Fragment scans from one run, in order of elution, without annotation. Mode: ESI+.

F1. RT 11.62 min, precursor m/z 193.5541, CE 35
mz | height
117.138 | 5
120.963 | 8
131.073 | 12
137.067 | 43
146.192 | 16
147.089 | 11
149.106 | 18
152.015 | 10
161.101 | 11
165.045 | 13
166.084 | 5
175.055 | 100
177.086 | 38
178.010 | 19

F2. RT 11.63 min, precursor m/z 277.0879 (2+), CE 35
mz | height
129.066 | 12
155.171 | 5
158.962 | 8
171.067 | 14
175.142 | 6
177.125 | 4
185.097 | 6
187.072 | 22
188.946 | 30
195.127 | 4
198.841 | 13
201.136 | 8
202.988 | 6
205.067 | 37
207.122 | 9
211.044 | 15
213.121 | 5
216.937 | 16
230.950 | 28
233.101 | 11
235.147 | 100
240.967 | 9
245.197 | 5
248.912 | 18
258.967 | 38
260.191 | 5
261.232 | 6
263.317 | 4

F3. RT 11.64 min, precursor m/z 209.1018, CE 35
mz | height
153.194 | 7
163.175 | 8
165.046 | 8
181.113 | 7
191.012 | 81
192.008 | 50
192.967 | 100

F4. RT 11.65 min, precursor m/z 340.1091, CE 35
mz | height
145.092 | 12
163.080 | 22
192.121 | 5
208.821 | 10
213.151 | 17
235.978 | 100
294.202 | 4
295.847 | 10
316.915 | 38
324.982 | 5

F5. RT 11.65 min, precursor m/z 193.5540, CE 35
mz | height
117.124 | 6
121.150 | 9
131.077 | 14
136.963 | 45
143.040 | 5
146.150 | 28
147.023 | 19
149.050 | 17
151.099 | 7
151.989 | 11
152.983 | 5
161.123 | 16
165.207 | 10
174.973 | 100
175.947 | 15
176.952 | 46
178.014 | 18
179.065 | 6

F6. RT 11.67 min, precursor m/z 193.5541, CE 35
mz | height
105.064 | 4
120.981 | 10
131.124 | 13
133.043 | 5
136.944 | 52
146.055 | 33
147.032 | 17
148.948 | 26
152.094 | 18
153.018 | 5
161.135 | 9
165.064 | 12
174.978 | 100
175.874 | 15
176.983 | 33
178.086 | 20

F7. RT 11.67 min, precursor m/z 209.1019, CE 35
mz | height
153.179 | 7
181.214 | 6
191.048 | 77
192.107 | 54
193.085 | 100

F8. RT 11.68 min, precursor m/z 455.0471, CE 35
mz | height
349.138 | 15
392.980 | 7
418.962 | 10
436.912 | 100

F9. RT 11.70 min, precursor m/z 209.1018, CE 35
mz | height
151.184 | 4
153.051 | 9
163.125 | 8
181.081 | 5
191.084 | 75
192.004 | 47
193.063 | 100
195.017 | 5

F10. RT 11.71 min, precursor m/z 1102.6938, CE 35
mz | height
339.142 | 10
340.160 | 6
485.340 | 20
486.215 | 27
487.242 | 8
505.333 | 5
515.404 | 4
536.204 | 4
607.209 | 9
608.453 | 12
633.313 | 4
647.332 | 20
648.402 | 34
665.318 | 78
666.418 | 100
746.413 | 7
891.883 | 9
892.613 | 8
893.404 | 12
989.452 | 7
1044.503 | 29
1074.791 | 6
1083.988 | 8
1084.607 | 40

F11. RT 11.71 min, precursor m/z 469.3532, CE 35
mz | height
221.054 | 7
277.133 | 18
294.862 | 9
307.012 | 16
320.927 | 8
323.165 | 7
333.015 | 13
334.875 | 31
337.136 | 10
340.220 | 6
365.194 | 7
374.312 | 10
377.089 | 9
378.390 | 5
379.001 | 32
388.884 | 7
395.272 | 7
404.468 | 7
422.821 | 30
425.170 | 16
427.838 | 5
432.895 | 5
437.171 | 18
451.009 | 100
452.304 | 8
453.094 | 20
454.116 | 5
455.845 | 8

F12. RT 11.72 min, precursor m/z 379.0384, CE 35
mz | height
309.992 | 34
310.957 | 100

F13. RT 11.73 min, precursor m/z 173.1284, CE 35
mz | height
59.088 | 4
99.058 | 4
117.088 | 15
127.090 | 12
131.135 | 18
131.957 | 100
143.077 | 4
150.163 | 6
155.088 | 42
156.189 | 8
160.890 | 12
163.987 | 7

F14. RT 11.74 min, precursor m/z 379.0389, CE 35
mz | height
310.008 | 34
311.007 | 100

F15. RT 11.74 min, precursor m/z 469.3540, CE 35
mz | height
258.042 | 5
276.948 | 15
305.102 | 6
307.074 | 7
311.990 | 5
333.142 | 12
335.011 | 94
336.834 | 5
353.071 | 27
363.018 | 16
364.900 | 11
372.120 | 4
376.881 | 8
379.106 | 28
380.904 | 10
382.935 | 4
405.178 | 4
411.167 | 7
413.052 | 7
417.670 | 8
422.983 | 19
424.345 | 5
427.839 | 21
432.937 | 15
436.832 | 7
451.022 | 100
452.899 | 15

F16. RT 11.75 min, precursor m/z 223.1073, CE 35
mz | height
207.013 | 100
208.975 | 8

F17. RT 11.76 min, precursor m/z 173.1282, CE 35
mz | height
115.142 | 6
117.155 | 13
127.162 | 9
131.169 | 29
131.980 | 100
142.993 | 7
145.083 | 14
150.077 | 4
155.119 | 37
156.177 | 9

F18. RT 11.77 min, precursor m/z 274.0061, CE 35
mz | height
139.937 | 7
147.102 | 8
149.137 | 19
172.195 | 17
173.134 | 12
175.998 | 5
182.089 | 7
186.126 | 7
192.022 | 5
200.051 | 6
203.257 | 17
204.859 | 8
208.022 | 7
210.070 | 66
211.948 | 7
214.018 | 6
216.189 | 12
217.183 | 14
226.151 | 5
228.094 | 65
232.959 | 100
238.181 | 5
244.094 | 7
246.140 | 33
256.200 | 71
259.079 | 14
264.891 | 16
265.797 | 5

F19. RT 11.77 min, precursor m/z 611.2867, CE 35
mz | height
195.118 | 12
196.183 | 7
236.126 | 6
365.172 | 4
366.222 | 11
367.329 | 4
368.210 | 6
369.261 | 11
397.272 | 41
398.319 | 94
399.399 | 13
436.215 | 7
437.179 | 13
448.257 | 44
449.255 | 100
450.254 | 16
578.291 | 29
579.357 | 8

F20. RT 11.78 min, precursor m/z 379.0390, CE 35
mz | height
309.994 | 31
311.015 | 100

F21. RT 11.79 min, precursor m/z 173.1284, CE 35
mz | height
115.057 | 4
117.033 | 12
127.107 | 11
129.087 | 5
130.132 | 4
132.074 | 100
143.178 | 6
145.098 | 21
155.035 | 34
156.188 | 8
160.896 | 9

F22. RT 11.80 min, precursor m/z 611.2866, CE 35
mz | height
195.077 | 13
196.189 | 6
236.121 | 6
237.191 | 5
365.232 | 5
366.229 | 11
368.243 | 5
369.247 | 9
397.277 | 43
398.285 | 99
399.333 | 16
436.256 | 7
437.199 | 12
448.255 | 39
449.251 | 100
450.226 | 19
578.329 | 28
579.368 | 7
593.230 | 4

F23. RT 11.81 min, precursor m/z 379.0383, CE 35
mz | height
310.120 | 45
311.000 | 100

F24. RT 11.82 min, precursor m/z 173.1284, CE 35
mz | height
59.039 | 6
98.978 | 8
117.148 | 13
127.088 | 13
129.019 | 5
130.111 | 6
131.988 | 100
143.085 | 8
145.188 | 24
149.840 | 10
153.171 | 4
155.110 | 44
156.082 | 9
164.112 | 11

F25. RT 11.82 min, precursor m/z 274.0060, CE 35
mz | height
156.047 | 5
157.004 | 6
161.121 | 13
175.228 | 10
184.995 | 5
189.148 | 10
202.015 | 15
203.994 | 6
208.062 | 4
209.974 | 46
212.007 | 22
214.234 | 6
226.135 | 6
228.074 | 31
229.811 | 17
233.046 | 100
246.011 | 30
248.125 | 10
250.940 | 22
251.838 | 7
253.103 | 7
255.197 | 37
256.078 | 56
257.053 | 6
258.273 | 8
262.307 | 8

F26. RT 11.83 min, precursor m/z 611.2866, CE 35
mz | height
195.137 | 15
196.136 | 6
236.120 | 7
237.236 | 5
365.260 | 8
366.243 | 11
368.203 | 5
369.321 | 9
397.243 | 46
398.272 | 100
399.244 | 14
436.304 | 7
437.197 | 12
448.199 | 44
449.203 | 96
450.335 | 17
578.267 | 33
579.322 | 7
593.261 | 4

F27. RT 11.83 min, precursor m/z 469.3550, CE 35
mz | height
277.212 | 8
306.972 | 13
323.104 | 10
335.144 | 12
337.048 | 6
337.905 | 8
340.151 | 17
353.098 | 5
355.264 | 5
356.942 | 11
362.849 | 18
365.069 | 12
374.201 | 6
379.020 | 14
379.764 | 7
380.769 | 10
389.091 | 12
402.130 | 7
418.834 | 4
422.968 | 11
424.886 | 4
428.092 | 11
433.147 | 5
436.290 | 9
437.039 | 12
450.944 | 100
451.998 | 7
454.191 | 15

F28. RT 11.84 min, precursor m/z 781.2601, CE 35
mz | height
248.208 | 24
305.103 | 14
307.862 | 51
325.337 | 52
438.857 | 71
441.295 | 71
457.108 | 61
478.018 | 19
505.944 | 32
588.428 | 23
594.411 | 63
598.029 | 100
605.189 | 90
623.052 | 24
630.036 | 34
646.984 | 74
648.473 | 17
659.433 | 35
663.178 | 30
667.258 | 38
678.498 | 24
693.727 | 85
697.474 | 23
698.579 | 90
753.626 | 38

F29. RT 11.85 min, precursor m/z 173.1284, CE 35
mz | height
99.024 | 6
117.137 | 16
127.076 | 10
129.092 | 7
132.029 | 100
143.163 | 8
145.171 | 12
154.990 | 46
156.109 | 8
161.031 | 18
163.975 | 7

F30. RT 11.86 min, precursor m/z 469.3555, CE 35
mz | height
245.154 | 6
277.033 | 7
289.012 | 8
291.364 | 10
305.278 | 7
307.253 | 47
333.065 | 7
334.919 | 10
339.927 | 14
351.289 | 7
352.086 | 5
362.939 | 13
365.016 | 21
376.995 | 8
379.073 | 45
388.974 | 16
392.820 | 8
396.083 | 7
402.701 | 23
403.400 | 18
422.992 | 8
424.111 | 6
424.881 | 17
433.097 | 11
437.030 | 25
441.106 | 7
450.927 | 100
451.706 | 14

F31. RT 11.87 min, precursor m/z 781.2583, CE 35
mz | height
285.098 | 16
307.034 | 21
310.055 | 68
325.356 | 21
339.010 | 36
396.184 | 52
438.859 | 31
448.368 | 22
474.994 | 23
479.908 | 98
481.249 | 15
496.375 | 20
533.269 | 81
588.918 | 60
591.064 | 77
602.176 | 56
638.688 | 93
651.254 | 25
663.408 | 37
685.450 | 35
686.758 | 79
689.038 | 25
690.099 | 42
697.310 | 21
698.398 | 78
703.009 | 25
735.302 | 13
737.439 | 100

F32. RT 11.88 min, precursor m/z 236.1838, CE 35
mz | height
151.078 | 13
166.127 | 100
180.114 | 8
218.202 | 12
221.092 | 6

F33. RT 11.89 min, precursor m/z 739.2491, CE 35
mz | height
265.008 | 7
325.110 | 11
342.848 | 9
353.116 | 50
416.728 | 15
418.889 | 25
474.860 | 7
521.111 | 24
575.056 | 19
575.984 | 45
577.278 | 88
586.045 | 9
588.893 | 13
590.108 | 39
591.103 | 12
592.248 | 13
606.130 | 13
607.095 | 100
633.005 | 9
664.350 | 41
693.733 | 19
703.304 | 19
716.250 | 7
720.728 | 24
724.714 | 74

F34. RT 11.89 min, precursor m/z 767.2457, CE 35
mz | height
246.047 | 16
249.863 | 20
276.049 | 27
285.095 | 16
287.353 | 22
351.190 | 15
443.163 | 19
458.481 | 18
468.193 | 17
508.902 | 35
538.122 | 43
577.070 | 100
613.434 | 33
614.915 | 22
661.584 | 32
668.164 | 63
685.963 | 38
706.554 | 15
722.170 | 33
729.814 | 17
748.950 | 30

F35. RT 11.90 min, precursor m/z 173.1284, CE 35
mz | height
99.082 | 6
115.061 | 5
117.059 | 13
127.067 | 10
129.074 | 4
132.081 | 100
145.020 | 25
153.115 | 7
155.049 | 52
161.049 | 10
164.145 | 7

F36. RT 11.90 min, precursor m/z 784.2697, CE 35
mz | height
246.900 | 29
249.034 | 10
255.026 | 20
284.961 | 100
304.723 | 21
307.115 | 15
322.145 | 62
325.151 | 93
361.116 | 18
400.943 | 19
417.388 | 13
437.053 | 8
454.863 | 11
474.807 | 48
560.983 | 8
588.939 | 81
591.167 | 9
592.239 | 34
632.544 | 12
634.105 | 64
640.336 | 43
707.315 | 63
738.560 | 71
740.339 | 46
763.283 | 14
765.088 | 16
765.893 | 15
766.857 | 62

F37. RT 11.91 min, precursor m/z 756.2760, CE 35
mz | height
239.201 | 24
322.891 | 36
349.083 | 22
389.797 | 11
448.743 | 33
508.084 | 27
579.899 | 22
606.819 | 100
624.866 | 18
658.093 | 11
693.852 | 40
706.948 | 51
734.102 | 24
738.952 | 41

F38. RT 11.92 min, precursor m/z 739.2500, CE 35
mz | height
416.817 | 64
443.206 | 8
473.256 | 6
473.988 | 13
474.862 | 11
517.208 | 19
533.137 | 6
535.435 | 35
546.895 | 48
575.817 | 11
576.637 | 100
588.992 | 19
590.107 | 57
606.784 | 29
677.410 | 5
708.407 | 8
721.371 | 20

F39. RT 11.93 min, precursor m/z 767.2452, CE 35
mz | height
249.737 | 21
284.932 | 23
311.287 | 30
331.723 | 63
350.278 | 27
403.348 | 27
422.789 | 7
444.720 | 40
446.867 | 11
485.346 | 8
502.899 | 7
540.044 | 31
575.075 | 15
580.093 | 17
607.257 | 53
617.129 | 71
633.242 | 21
643.248 | 34
648.485 | 100
661.065 | 35
662.277 | 12
671.329 | 14
720.997 | 12
732.315 | 17
737.459 | 16
748.913 | 56

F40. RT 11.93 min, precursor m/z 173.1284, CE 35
mz | height
59.083 | 10
99.105 | 7
117.095 | 9
127.171 | 7
129.103 | 7
131.174 | 23
132.090 | 100
143.069 | 8
145.077 | 18
149.861 | 9
153.179 | 4
155.102 | 43
156.105 | 4
161.121 | 18
164.118 | 5

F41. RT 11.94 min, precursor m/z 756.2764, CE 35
mz | height
263.729 | 57
284.930 | 41
343.262 | 20
378.086 | 31
385.065 | 21
474.474 | 32
551.975 | 21
591.903 | 23
606.831 | 100
649.934 | 20
659.385 | 23
661.963 | 69
721.008 | 25
738.615 | 31

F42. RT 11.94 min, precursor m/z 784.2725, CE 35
mz | height
229.203 | 18
245.125 | 24
255.188 | 37
265.087 | 17
285.127 | 20
325.144 | 100
368.767 | 26
404.484 | 14
416.674 | 14
457.020 | 25
474.804 | 8
522.141 | 9
549.098 | 15
557.510 | 29
569.056 | 29
573.856 | 45
599.312 | 52
600.072 | 44
653.022 | 24
690.204 | 53
696.104 | 72
697.614 | 52
738.738 | 44
748.101 | 18
766.511 | 43

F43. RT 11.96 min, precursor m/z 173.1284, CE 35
mz | height
99.041 | 7
114.989 | 5
117.062 | 10
127.071 | 11
132.006 | 100
143.012 | 6
145.100 | 14
149.812 | 5
154.981 | 36
156.095 | 12
161.153 | 17

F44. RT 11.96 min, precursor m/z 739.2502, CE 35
mz | height
285.288 | 87
365.146 | 70
375.062 | 27
379.116 | 26
381.364 | 51
383.078 | 11
416.983 | 34
418.299 | 47
434.312 | 32
494.154 | 9
498.769 | 30
517.076 | 54
526.400 | 10
571.742 | 14
591.039 | 57
597.295 | 14
620.750 | 28
648.953 | 70
657.813 | 39
675.350 | 32
702.887 | 63
707.450 | 13
716.570 | 47
721.089 | 57
724.040 | 100

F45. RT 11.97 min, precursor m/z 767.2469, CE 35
mz | height
351.368 | 16
438.995 | 14
491.205 | 20
557.721 | 14
558.574 | 9
574.895 | 47
579.305 | 16
588.851 | 100
610.289 | 25
635.467 | 59
644.866 | 8
664.458 | 67
722.154 | 16

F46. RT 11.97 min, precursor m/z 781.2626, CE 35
mz | height
254.856 | 24
286.115 | 49
324.939 | 34
364.833 | 43
379.445 | 14
380.432 | 63
443.098 | 80
456.844 | 30
467.077 | 33
520.806 | 9
529.018 | 30
588.590 | 85
615.050 | 68
618.486 | 44
638.077 | 16
639.363 | 48
643.274 | 15
649.047 | 18
660.897 | 49
662.847 | 57
679.380 | 16
680.148 | 49
697.494 | 100
698.536 | 32
720.712 | 40
759.615 | 32
762.806 | 89

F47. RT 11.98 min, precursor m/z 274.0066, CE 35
mz | height
228.038 | 13
232.908 | 100
246.218 | 6
250.821 | 13
256.103 | 16
259.082 | 5

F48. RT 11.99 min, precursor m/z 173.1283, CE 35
mz | height
95.114 | 4
115.010 | 5
117.079 | 10
127.137 | 13
129.043 | 4
131.078 | 24
132.060 | 100
143.016 | 10
145.090 | 16
149.851 | 10
154.988 | 39
156.171 | 5

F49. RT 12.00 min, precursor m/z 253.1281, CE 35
mz | height
85.056 | 5
91.113 | 81
127.123 | 19
145.016 | 39
147.079 | 5
151.152 | 11
155.107 | 6
163.044 | 100
166.071 | 8
169.190 | 8
183.147 | 4
188.955 | 6
192.141 | 4
193.163 | 12
197.151 | 29
198.973 | 15
207.106 | 83
208.101 | 67
208.977 | 16
212.095 | 14
217.092 | 38
221.122 | 50
225.045 | 16
232.202 | 8
235.052 | 72
236.221 | 8
237.092 | 46
244.085 | 12

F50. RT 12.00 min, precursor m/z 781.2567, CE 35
mz | height
285.058 | 11
315.246 | 12
410.136 | 27
441.981 | 35
457.210 | 29
464.660 | 68
516.470 | 33
528.755 | 16
589.132 | 14
624.424 | 21
632.870 | 29
650.068 | 86
652.490 | 26
683.293 | 21
684.341 | 34
688.972 | 100
697.689 | 29
698.484 | 67
700.879 | 40
737.251 | 32
763.191 | 98

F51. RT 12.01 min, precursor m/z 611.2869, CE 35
mz | height
195.129 | 13
196.172 | 6
236.228 | 6
237.300 | 5
365.219 | 6
366.231 | 14
367.218 | 5
368.194 | 7
369.207 | 11
397.248 | 53
398.257 | 96
399.203 | 20
436.283 | 8
437.187 | 13
448.219 | 43
449.226 | 100
450.219 | 18
578.269 | 30
579.386 | 8
593.355 | 5

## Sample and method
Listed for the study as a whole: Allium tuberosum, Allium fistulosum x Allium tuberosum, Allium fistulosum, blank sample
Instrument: LTQ-FT (Thermo Fisher Scientific)
This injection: organism: Allium tuberosum; cultivar: Kinumidori; tissue: leaf
Study: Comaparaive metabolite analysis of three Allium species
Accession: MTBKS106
